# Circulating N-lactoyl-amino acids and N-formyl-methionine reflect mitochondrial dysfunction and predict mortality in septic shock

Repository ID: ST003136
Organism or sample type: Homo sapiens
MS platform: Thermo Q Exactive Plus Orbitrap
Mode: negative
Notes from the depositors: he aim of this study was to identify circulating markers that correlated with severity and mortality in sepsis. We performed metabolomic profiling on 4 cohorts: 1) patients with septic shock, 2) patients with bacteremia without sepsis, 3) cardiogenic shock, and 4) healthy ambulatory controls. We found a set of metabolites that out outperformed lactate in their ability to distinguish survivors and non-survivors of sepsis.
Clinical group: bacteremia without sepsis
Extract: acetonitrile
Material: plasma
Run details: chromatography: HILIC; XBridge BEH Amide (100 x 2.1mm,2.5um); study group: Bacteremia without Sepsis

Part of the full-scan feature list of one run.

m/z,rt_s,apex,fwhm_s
552.130,239,8.8e5,7
131.071,239,6.9e5,6
232.976,239,6.6e5,6
197.013,239,2.1e5,10
365.090,239,2.1e5,7
223.040,239,1.3e5,5
178.018,239,1.2e5,5
574.112,239,1.1e5,5
489.032,239,8.6e4,5
298.642,239,8.4e4,7
219.124,239,7.6e4,5
127.001,239,7.4e4,7
252.979,241,5.2e5,7
431.073,241,4.0e5,8
457.076,241,1.6e5,5
275.561,241,1.2e5,5
436.035,241,1.2e5,5
310.938,241,1.2e5,5
565.141,241,1.0e5,5
259.119,241,9.4e4,5
331.159,241,7.4e4,6
187.073,242,5.0e5,7
393.050,242,2.7e5,5
353.126,242,2.3e5,5
271.155,242,2.2e5,7
262.011,242,1.8e5,8
79.957,242,1.1e5,5
294.994,242,8.9e4,12
797.433,242,7.3e4,10
185.022,242,6.6e4,7
391.034,243,8.6e5,6
338.089,243,4.3e5,6
379.069,243,4.1e5,5
227.104,243,3.8e5,5
282.990,243,3.5e5,7
292.031,243,3.0e5,5
142.066,243,2.4e5,8
285.086,243,2.2e5,5
539.251,243,1.7e5,6
309.100,243,1.6e5,5
